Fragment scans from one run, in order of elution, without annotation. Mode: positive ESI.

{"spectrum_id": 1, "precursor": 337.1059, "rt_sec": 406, "ms2": [[335.3059,59],[335.2332,38],[335.1730,51],[323.2006,26],[322.3526,30],[320.2862,34],[319.2968,56],[319.2609,62],[319.1946,15],[306.1319,57],[297.1932,23],[293.2377,32],[293.2083,100],[292.2337,38],[266.2674,31],[265.1689,37],[247.2038,20],[187.1258,68],[121.0708,47],[103.0734,56],[95.0879,62]]}

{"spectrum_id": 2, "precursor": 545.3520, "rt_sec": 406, "ms2": [[545.3560,100],[543.4167,9],[543.3528,11],[543.3251,11],[542.4386,11],[528.3388,9],[485.2902,10],[463.2586,8],[462.3015,8],[391.2691,11],[387.2496,21],[372.2188,12],[371.2295,15],[337.1938,9],[335.1866,8],[331.2272,8],[330.2485,14],[330.2057,21],[329.2202,46],[319.2426,8],[274.1853,8],[255.2491,8],[254.1781,8],[249.1757,9],[243.1744,10],[234.1512,9],[221.1573,10],[220.1748,10],[217.1580,8],[175.0672,8],[167.1140,9],[157.0788,8],[155.1103,8],[137.1315,8],[123.0436,9],[85.0563,11]]}

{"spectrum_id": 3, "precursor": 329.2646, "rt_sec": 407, "ms2": [[329.2655,18],[327.1883,6],[313.2580,4],[313.2068,4],[312.2717,8],[312.2492,9],[311.2550,24],[310.2849,4],[269.2390,3],[256.2237,4],[255.2327,31],[239.2475,3],[239.1752,4],[238.2184,14],[237.2203,100],[219.2076,36],[209.1504,3],[201.1850,4],[177.1652,4],[163.1451,4],[157.1236,4],[149.1315,3],[139.1228,5],[137.1354,10],[135.1137,4],[123.1241,4],[122.1061,4],[121.0996,15],[118.0897,11],[115.1143,7],[111.0851,7],[109.0965,7],[97.1029,14],[95.0829,4],[93.0710,4],[81.0694,3]]}

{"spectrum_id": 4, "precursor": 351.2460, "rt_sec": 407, "ms2": [[349.2440,34],[349.1696,21],[333.3083,45],[333.2496,52],[332.2562,100],[316.2383,64],[315.2127,21],[263.2664,26],[255.1524,64],[242.7954,22],[237.0939,61],[201.1553,82],[193.1270,63],[190.1048,44],[121.1074,72],[113.0636,55],[111.0806,92],[93.0681,64],[76.0432,83]]}

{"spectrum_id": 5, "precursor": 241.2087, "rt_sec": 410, "ms2": [[241.2070,100],[224.2048,19],[223.1945,78],[223.1590,10],[205.1830,89],[205.1356,14],[199.1653,9],[185.1507,14],[183.1554,11],[181.1277,13],[177.1555,10],[171.1283,35],[168.1413,15],[167.1367,26],[167.1041,12],[163.1486,12],[157.1131,24],[149.1208,9],[143.1116,9],[139.1037,12],[129.1002,15],[125.0851,21],[125.0685,12],[123.1114,26],[122.1018,11],[121.0933,18],[115.1011,16],[115.0676,10],[109.0965,33],[107.0732,11],[101.0510,10],[100.0798,11],[97.0940,10],[97.0614,15],[93.0676,11],[85.0546,16]]}

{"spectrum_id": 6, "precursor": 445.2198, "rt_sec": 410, "ms2": [[445.2155,100],[443.3333,32],[443.3110,36],[426.3133,2],[390.1504,2],[389.3636,2],[389.1591,11],[348.3012,2],[347.3198,3],[347.2953,5],[343.1440,2],[333.1078,4],[333.0486,2],[326.2582,2],[317.0663,1],[315.0822,14],[287.0797,2],[277.0332,2],[264.2437,1],[260.0273,4],[259.1183,1],[259.0157,8],[255.2333,2],[243.1163,1],[241.0091,2],[239.1994,1],[239.1417,1],[231.0238,2],[217.1076,1],[179.0970,1],[179.0633,7],[159.1024,1],[151.0923,3],[132.1064,2],[105.0654,2],[97.0602,2]]}

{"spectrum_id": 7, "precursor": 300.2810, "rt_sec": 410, "ms2": [[298.3395,19],[284.2627,76],[283.2640,100],[282.2318,20],[281.8777,12],[281.2371,37],[264.2293,12],[263.2317,80],[258.2268,37],[253.2231,71],[245.2342,34],[239.2355,42],[221.2219,48],[211.0566,54],[205.1897,31],[201.1495,26],[175.1293,30],[169.1094,38],[167.1403,37],[162.1374,50],[147.1012,16],[133.1024,60],[123.1200,14],[109.1027,42],[97.0965,29],[95.0856,54],[93.0686,49]]}

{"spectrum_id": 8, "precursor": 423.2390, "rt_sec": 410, "ms2": [[423.2423,24],[421.3313,3],[421.2829,3],[421.2212,3],[379.2939,3],[368.1753,3],[367.1887,15],[365.1757,3],[351.1851,3],[350.1662,5],[349.1745,8],[349.1323,3],[312.0989,4],[311.1188,12],[307.1252,3],[294.1166,3],[293.1183,9],[279.2143,2],[257.1586,3],[239.1456,10],[238.0587,3],[237.2017,3],[237.0505,9],[236.1378,3],[223.1670,3],[221.1389,3],[198.9932,7],[198.1403,3],[193.1110,3],[180.9855,100],[162.9782,17],[155.0258,2],[152.9898,4],[137.1248,2],[134.9828,3],[89.0557,3]]}

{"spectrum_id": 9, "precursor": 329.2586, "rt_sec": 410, "ms2": [[327.3762,100],[327.2348,20],[327.2019,9],[312.2404,13],[311.2577,41],[293.2531,23],[286.2697,12],[282.2715,8],[263.2330,11],[255.2297,20],[255.2010,9],[253.1167,8],[251.2125,10],[238.2236,9],[237.2138,98],[220.2066,18],[219.2035,41],[217.0070,9],[207.1218,11],[187.2155,21],[185.1559,23],[171.1321,12],[163.1503,9],[157.1238,11],[154.1239,10],[149.1187,16],[149.0620,10],[135.1112,27],[133.0978,11],[132.0857,9],[131.0886,13],[121.0934,13],[111.0820,9],[109.0933,19],[97.0559,13],[95.0835,30]]}

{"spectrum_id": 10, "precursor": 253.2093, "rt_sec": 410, "ms2": [[237.2124,15],[236.1955,26],[236.1636,6],[235.2009,100],[234.1300,19],[218.1750,21],[217.1918,20],[211.1576,20],[207.0974,28],[193.1884,5],[179.1404,17],[175.1450,20],[167.1384,5],[167.0666,24],[166.1162,29],[153.1195,15],[129.0810,21],[125.1286,19],[111.1140,35],[105.0719,38],[97.0983,93],[84.0846,29],[83.0845,30],[81.0732,39]]}

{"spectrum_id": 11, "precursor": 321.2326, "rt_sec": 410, "ms2": [[319.2626,49],[319.2187,100],[305.2445,65],[304.2411,56],[275.2410,16],[275.2100,93],[275.1701,37],[257.1637,38],[251.1684,41],[239.1978,37],[235.1737,41],[229.2054,14],[217.1159,14],[193.1238,65],[187.0963,42],[173.1324,36],[169.1115,47],[159.1205,43],[155.1299,72],[155.0870,65],[125.0821,42],[121.1086,52],[93.0737,44]]}

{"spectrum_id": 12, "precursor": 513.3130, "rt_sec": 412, "ms2": [[511.3611,50],[511.3288,62],[511.2831,98],[493.3257,50],[472.3644,42],[457.3605,38],[456.2891,57],[453.3053,50],[399.2686,100],[398.2487,34],[397.2518,92],[371.1974,38],[370.2825,50],[357.1971,37],[353.1004,34],[314.2097,37],[313.2013,34],[289.1629,99],[285.2246,41],[285.1691,36],[269.1840,36],[262.1546,39],[245.1414,70],[241.1936,93],[233.0578,32],[225.0777,36],[223.2004,69],[221.1123,80],[204.1774,35],[203.1319,40],[201.1640,32],[199.1195,38],[193.1100,36],[169.0858,32],[147.1057,34],[93.0638,34]]}

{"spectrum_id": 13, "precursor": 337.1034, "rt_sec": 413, "ms2": [[335.2916,24],[335.2433,33],[335.2091,24],[313.1206,24],[293.2082,100],[293.1122,19],[292.1847,10],[289.1056,34],[261.2275,29],[257.1404,32],[238.1748,24],[231.1770,30],[226.2056,7],[225.1644,30],[215.1638,29],[210.1544,22],[188.1127,19],[177.1221,19],[165.0540,30]]}

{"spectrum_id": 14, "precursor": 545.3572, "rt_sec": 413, "ms2": [[543.4084,61],[543.3807,50],[543.3462,100],[543.3179,60],[542.4531,39],[510.3871,49],[419.2404,65],[417.1762,41],[407.3171,43],[403.2399,40],[373.2322,44],[347.2118,47],[330.2115,46],[329.2140,63],[329.1716,72],[327.1438,47],[326.2480,41],[309.2326,56],[289.0429,49],[259.1227,39],[255.1379,41],[255.1161,40],[250.1587,44],[249.0829,57],[247.1107,41],[243.1569,79],[227.2469,65],[225.1443,46],[225.0659,53],[217.0986,72],[191.0955,39],[185.1627,63],[149.1249,46],[147.0892,44],[125.0942,58],[123.0396,45]]}

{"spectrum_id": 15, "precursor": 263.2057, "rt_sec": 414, "ms2": [[244.1230,65],[205.0503,66],[104.0711,100]]}

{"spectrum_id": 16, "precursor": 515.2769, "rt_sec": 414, "ms2": [[513.3560,100],[513.2932,61],[512.4114,13],[512.3477,12],[485.3152,10],[453.3216,12],[435.3519,20],[417.2558,11],[412.2780,17],[401.2964,13],[397.2623,15],[349.2617,10],[315.2064,10],[297.1833,13],[287.2236,16],[256.2310,12],[254.1512,10],[249.1256,11],[241.0864,12],[239.1672,13],[223.2002,15],[221.1118,25],[209.1647,17],[209.1300,11],[187.1386,18],[177.1090,12],[142.0905,11],[141.1344,14],[139.1148,15],[133.1128,11],[125.1032,13],[123.0385,12],[117.0903,11],[112.0392,13],[97.0986,23],[95.0910,12]]}

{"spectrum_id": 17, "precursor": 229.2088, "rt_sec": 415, "ms2": [[212.1530,93],[193.1986,84],[187.1874,76],[163.1019,67],[119.0917,76],[111.0800,66],[101.0533,65],[91.0565,51],[89.0632,100]]}

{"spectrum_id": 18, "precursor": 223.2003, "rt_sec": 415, "ms2": [[223.2008,100],[219.0198,6],[205.2050,37],[205.1839,20],[177.0837,22],[151.1445,11],[135.1080,10],[125.1380,17],[123.1111,23],[121.0940,18],[109.1035,16],[107.0795,9],[107.0701,10],[106.0690,11]]}

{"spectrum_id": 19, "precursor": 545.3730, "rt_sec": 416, "ms2": [[545.3762,100],[543.3547,11],[543.3146,6],[497.3773,6],[483.3868,12],[483.3640,13],[465.3220,7],[461.2712,6],[428.3053,6],[423.3326,6],[405.2824,12],[404.2095,6],[371.2432,13],[360.1827,6],[330.2068,8],[329.2258,14],[287.1159,6],[286.1703,7],[270.2661,6],[257.2029,6],[243.1846,9],[241.1647,7],[233.0862,7],[229.1350,6],[227.2570,7],[213.1347,6],[199.1350,6],[187.1624,6],[185.1307,14],[171.1071,6],[167.1040,6],[151.1043,9],[133.1068,6],[123.1284,7],[121.0979,8],[105.0569,6]]}

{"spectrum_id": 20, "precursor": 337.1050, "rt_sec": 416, "ms2": [[335.2737,22],[335.2149,100],[335.1313,26],[321.2708,34],[318.2686,37],[313.1383,29],[295.2416,37],[293.2059,31],[291.1612,20],[281.2060,50],[222.1393,41],[219.1914,30],[217.1447,27],[204.1177,20],[200.1393,50],[174.1421,44],[173.9670,39],[169.1175,35],[145.0947,46],[127.0842,43]]}

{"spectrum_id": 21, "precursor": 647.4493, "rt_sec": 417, "ms2": [[645.4561,80],[645.3906,100],[644.4272,40],[632.4061,32],[605.3494,35],[586.3646,38],[483.3083,35],[419.2170,39],[419.1859,39],[414.3233,39],[372.2413,33],[364.2275,41],[353.1914,34],[351.2674,52],[350.2288,39],[349.2817,31],[348.2166,39],[347.1566,31],[338.2102,39],[335.2178,36],[330.2865,34],[308.1668,29],[259.1757,37],[255.2319,46],[246.1741,46],[224.1536,39],[219.1091,36],[205.1440,38],[195.0950,31],[193.1208,31],[191.1302,41],[175.1198,32],[166.0994,40],[159.0864,37],[133.0705,42],[118.0931,33]]}

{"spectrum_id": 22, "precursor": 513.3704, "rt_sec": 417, "ms2": [[513.3630,100],[511.3925,9],[511.3507,14],[511.3249,12],[510.2849,7],[510.2332,6],[495.3257,6],[495.2884,6],[494.4130,8],[452.3465,7],[436.3776,9],[435.3619,68],[433.3248,8],[420.2605,10],[398.2350,6],[337.3181,7],[331.6770,9],[311.2516,6],[285.2802,8],[255.1291,7],[244.1771,7],[241.2053,9],[241.1490,9],[240.1652,7],[239.1599,12],[233.0939,10],[223.2054,9],[221.1185,11],[193.0839,7],[184.0658,8],[179.0895,7],[169.0111,8],[133.0827,13],[115.0754,8],[115.0608,7],[91.0794,9]]}

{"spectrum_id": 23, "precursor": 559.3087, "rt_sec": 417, "ms2": [[557.3759,54],[557.3226,85],[501.3312,51],[480.4257,32],[480.3636,38],[479.3764,41],[479.3351,33],[455.3351,42],[439.3636,100],[439.3283,42],[439.2701,41],[374.2788,41],[369.2106,32],[348.2190,36],[347.2250,33],[341.3210,32],[332.2101,43],[323.2207,43],[321.2354,33],[305.1319,42],[280.0763,46],[265.1414,49],[259.1577,43],[253.1856,39],[241.1543,49],[235.1323,39],[227.1072,42],[221.0547,56],[211.1452,60],[202.1320,41],[149.1364,33],[147.0659,40],[133.0865,48],[128.0655,45],[91.0526,40],[85.0684,47]]}

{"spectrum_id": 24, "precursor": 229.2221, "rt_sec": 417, "ms2": [[229.2185,100],[213.1076,7],[210.0755,9],[209.1834,16],[163.1336,4],[152.1202,3],[142.9538,6],[129.0924,10],[125.1059,12],[123.1154,12],[103.0725,16],[97.0948,4]]}

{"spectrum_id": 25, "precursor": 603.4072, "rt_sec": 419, "ms2": [[601.3888,72],[583.4182,19],[566.3979,23],[523.3688,70],[484.3802,37],[483.3747,100],[479.2889,19],[443.3502,16],[442.3728,17],[378.2068,18],[375.2074,32],[351.2349,15],[347.2615,20],[345.2455,17],[341.2379,25],[336.2398,18],[327.2381,17],[321.2325,26],[320.2105,16],[319.2304,18],[310.1427,17],[307.2126,27],[305.1954,15],[301.2176,22],[297.1721,27],[295.1547,17],[271.0439,17],[265.1756,21],[265.1048,41],[247.2046,16],[245.1582,16],[240.1575,18],[239.1008,24],[167.0799,25],[130.0440,15],[105.0708,16]]}

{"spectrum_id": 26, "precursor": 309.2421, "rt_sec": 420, "ms2": [[307.2269,27],[307.1850,9],[307.1425,9],[293.2822,12],[292.2275,12],[291.2703,10],[278.2271,14],[277.2146,100],[261.2162,10],[251.2191,12],[241.1969,9],[237.2212,10],[235.1649,15],[231.2097,9],[231.1022,9],[220.2275,11],[217.1205,9],[213.1737,12],[211.1775,17],[209.1537,10],[199.1342,13],[195.1789,10],[194.1199,15],[185.1279,9],[180.1458,14],[179.1466,31],[162.1354,11],[161.0941,14],[153.1260,14],[141.1667,11],[123.0805,12],[107.0820,13],[105.0786,10],[99.0832,10],[95.0890,11],[81.0681,11]]}

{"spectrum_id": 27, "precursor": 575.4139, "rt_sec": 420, "ms2": [[575.4056,100],[573.3743,8],[572.3903,3],[555.3881,2],[535.3264,2],[497.4767,3],[496.4102,6],[486.4153,2],[458.2865,3],[447.2061,2],[436.3574,2],[429.2226,4],[397.3813,3],[394.2096,3],[355.2961,2],[337.2203,2],[335.2276,3],[309.1218,2],[307.2459,2],[303.2108,3],[295.2196,2],[283.1947,3],[251.1942,2],[240.1227,2],[217.1659,3],[209.1125,2],[207.1492,2],[197.2083,3],[177.0903,3],[161.0562,3],[159.1210,4],[134.0482,3],[124.0444,3],[123.0492,3],[109.1070,2],[87.0602,3]]}

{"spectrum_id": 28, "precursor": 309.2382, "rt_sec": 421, "ms2": [[309.2424,100],[307.2695,21],[307.2199,28],[307.1469,13],[285.1939,6],[278.2187,33],[277.2188,89],[277.1719,6],[263.1896,13],[259.2069,7],[249.2261,10],[221.1555,6],[211.2052,7],[203.1266,24],[189.1291,7],[179.1435,23],[173.1319,6],[167.1344,6],[167.1095,8],[166.1318,7],[163.1498,10],[162.1344,6],[159.1258,6],[155.1100,8],[151.1132,17],[147.1190,13],[145.0731,6],[133.1003,7],[119.0891,7],[107.0828,12],[99.0838,12],[98.0684,8],[96.0877,9],[95.0904,7],[93.0670,6],[91.0567,9]]}

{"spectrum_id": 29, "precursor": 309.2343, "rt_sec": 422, "ms2": [[309.2330,31],[307.2761,6],[307.2354,21],[293.2704,6],[291.2319,7],[278.2360,24],[278.2147,14],[277.2250,100],[272.1479,6],[262.2302,6],[259.1958,8],[251.1541,7],[247.1949,5],[243.2178,5],[233.1956,8],[230.0847,5],[209.1967,5],[205.1941,5],[203.1320,15],[200.1517,5],[197.0770,7],[179.1552,6],[175.1378,6],[161.1363,7],[151.1104,17],[145.1010,10],[137.0926,6],[133.0922,10],[131.0873,6],[123.1166,5],[119.0871,6],[109.1041,9],[107.0832,6],[105.0723,5],[94.0788,5],[91.0575,5]]}

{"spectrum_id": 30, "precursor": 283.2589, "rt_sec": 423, "ms2": [[253.2139,14],[252.2435,18],[251.2306,44],[251.2001,39],[247.2534,34],[243.2285,22],[243.1866,33],[242.2866,28],[238.2354,33],[238.2069,69],[237.2137,100],[235.2046,31],[233.2220,20],[221.1827,38],[219.2012,46],[193.1941,37],[177.1574,35],[167.1408,7],[149.1195,14],[142.0884,47],[129.1165,27],[126.1263,45],[125.1004,51],[123.1157,54],[111.1218,60],[111.0705,34],[97.8852,12],[97.0595,26],[96.0938,31]]}

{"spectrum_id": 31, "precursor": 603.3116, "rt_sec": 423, "ms2": [[601.4255,63],[601.3752,58],[600.3688,34],[525.3606,28],[524.3647,47],[523.4276,100],[523.3451,100],[484.3775,40],[484.3410,54],[483.3774,81],[483.3334,46],[469.2934,59],[417.2798,34],[351.2227,32],[347.2455,40],[337.1033,34],[333.1461,31],[329.2198,31],[327.1988,70],[317.1778,28],[315.1987,32],[315.1759,29],[295.1698,38],[285.1703,33],[283.1913,31],[277.1226,32],[275.1515,34],[245.1482,31],[238.0827,29],[221.1372,35],[181.0925,37],[177.1088,62],[153.0960,28],[135.1254,37],[117.0866,31],[85.0972,43]]}

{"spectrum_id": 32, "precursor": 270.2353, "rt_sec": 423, "ms2": [[270.2350,6],[253.1993,2],[252.1452,6],[251.2348,3],[248.2331,6],[248.1737,3],[247.2183,19],[237.2270,5],[233.1461,5],[231.2110,3],[230.2221,21],[230.1847,5],[229.2139,100],[222.1939,3],[219.2201,5],[219.2015,3],[219.0743,4],[212.2055,9],[212.1343,1],[211.2053,41],[209.1888,6],[191.1750,4],[187.1653,6],[159.1288,2],[145.1222,6],[139.0891,5],[138.1377,6],[137.1265,1],[135.0761,5],[131.0984,5],[129.0931,5],[127.1573,1],[103.0784,8],[98.1024,8],[97.0974,9],[95.0697,5]]}

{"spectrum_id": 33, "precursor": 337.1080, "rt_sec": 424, "ms2": [[335.2622,100],[335.1758,7],[333.7651,6],[333.1988,17],[319.1276,19],[317.2063,12],[301.1493,13],[294.2035,14],[293.2127,21],[291.1863,14],[277.1283,7],[267.1457,19],[248.2244,13],[195.1303,15],[177.0128,12],[175.1487,6],[165.1226,21],[165.0856,13],[163.1116,17],[155.0878,16],[137.1242,16],[133.1003,11],[117.0796,14],[105.0640,15],[81.0743,24]]}

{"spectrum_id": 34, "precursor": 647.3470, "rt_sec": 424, "ms2": [[645.4349,30],[645.4017,44],[645.3534,21],[629.4268,18],[627.4080,18],[568.4914,18],[568.4253,27],[567.4201,34],[543.3807,18],[528.3834,48],[527.3810,100],[510.8598,38],[457.3297,20],[439.3414,18],[431.3490,20],[377.1570,20],[367.3196,18],[365.1387,21],[348.2554,40],[347.2464,25],[343.2110,20],[339.2762,21],[337.0847,35],[335.2645,20],[332.2858,18],[331.2442,19],[321.2496,28],[247.1595,24],[240.0808,20],[225.0993,26],[199.1607,29],[195.1021,23],[177.1088,21],[155.1939,17],[139.0393,30],[95.0922,39]]}

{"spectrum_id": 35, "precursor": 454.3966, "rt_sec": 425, "ms2": [[442.2660,43],[437.3358,51],[435.3292,38],[413.2551,51],[395.3133,76],[357.2731,62],[354.2684,49],[352.3470,53],[343.2701,55],[338.2739,41],[294.2777,67],[293.2543,48],[292.2245,37],[289.1917,72],[285.2122,53],[282.3109,43],[279.2037,43],[279.1563,49],[255.1536,42],[251.1297,38],[250.1673,47],[246.0543,49],[223.1639,48],[219.2146,46],[203.1806,45],[175.1033,39],[171.0967,59],[161.0872,47],[151.0640,35],[144.0852,66],[133.1026,64],[123.1179,64],[109.1044,92],[97.1052,65],[96.0898,64],[85.0320,100]]}

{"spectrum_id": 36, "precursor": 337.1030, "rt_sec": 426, "ms2": [[337.1002,100],[335.2731,78],[335.2384,29],[335.1824,12],[321.1671,19],[319.2600,9],[319.2224,11],[291.1851,9],[277.2193,19],[263.2585,13],[223.1202,10],[222.0779,15],[133.0718,10]]}

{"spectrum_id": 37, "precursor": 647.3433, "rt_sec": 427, "ms2": [[645.4698,38],[645.4215,79],[568.4779,24],[567.4722,67],[567.3979,44],[563.4099,30],[544.3994,24],[528.4247,25],[527.4135,100],[503.3473,24],[425.3268,21],[420.3461,26],[386.2144,22],[375.2227,29],[350.2221,29],[347.2682,46],[338.2420,22],[337.1195,63],[335.3719,24],[335.2625,62],[319.2350,67],[286.2227,28],[270.1123,21],[239.2276,26],[237.0788,25],[227.1320,21],[209.0857,24],[190.1278,28],[175.1576,24],[162.0719,29],[161.1472,24],[161.1038,41],[143.0861,26],[138.1030,25],[122.0657,23],[89.0611,23]]}

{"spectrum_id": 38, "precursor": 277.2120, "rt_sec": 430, "ms2": [[157.0597,100],[147.1159,95],[138.0497,84]]}

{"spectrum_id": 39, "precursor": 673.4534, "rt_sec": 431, "ms2": [[671.4967,69],[671.4376,68],[671.4073,66],[670.4700,71],[656.3910,45],[653.3744,44],[652.4670,66],[612.4025,56],[527.3436,66],[501.3769,48],[460.2947,45],[453.3687,62],[445.2835,54],[420.3645,51],[419.3777,45],[401.2467,45],[382.3373,46],[380.2607,55],[373.2263,52],[365.1710,61],[347.2628,100],[345.2148,54],[310.2256,52],[277.2353,51],[266.1986,51],[233.1510,52],[201.1371,62],[192.1197,55],[177.1218,61],[174.1043,58],[163.1572,51],[161.0769,49],[160.1273,55],[159.0971,45],[147.0864,54],[125.1046,71]]}

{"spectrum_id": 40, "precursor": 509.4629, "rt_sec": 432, "ms2": [[507.3922,12],[507.3383,32],[507.2946,16],[507.2663,15],[493.3391,15],[491.4340,10],[475.4665,9],[473.4125,11],[447.1837,9],[310.2413,9],[299.2429,8],[297.2509,9],[271.2127,11],[256.2336,59],[255.2373,100],[238.2292,15],[237.2265,79],[219.2087,19],[219.1753,8],[191.1435,9],[185.1547,14],[181.1642,20],[181.1220,8],[171.1400,15],[163.1534,25],[157.1294,22],[153.1307,15],[141.1734,13],[139.1151,11],[125.1009,16],[115.0769,17],[109.1049,12],[97.1042,16],[95.0882,20],[93.0712,12],[89.0625,8]]}

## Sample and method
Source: Homo sapiens
Instrument: maXis
Preparation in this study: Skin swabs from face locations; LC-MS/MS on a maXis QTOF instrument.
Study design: Skin swabs from the faces of 6 volunteers were profiled by MS/MS before and during daily use of a facial cleanser. Samples came from several face locations at a washout baseline and at several times after first use and after 2 weeks of use. The design tests how the cleanser changes the skin chemistry over time.
This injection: material: facial skin swab; treatment: Colgate facial cleanser; time: day 1, 4 hours after first use
Dataset: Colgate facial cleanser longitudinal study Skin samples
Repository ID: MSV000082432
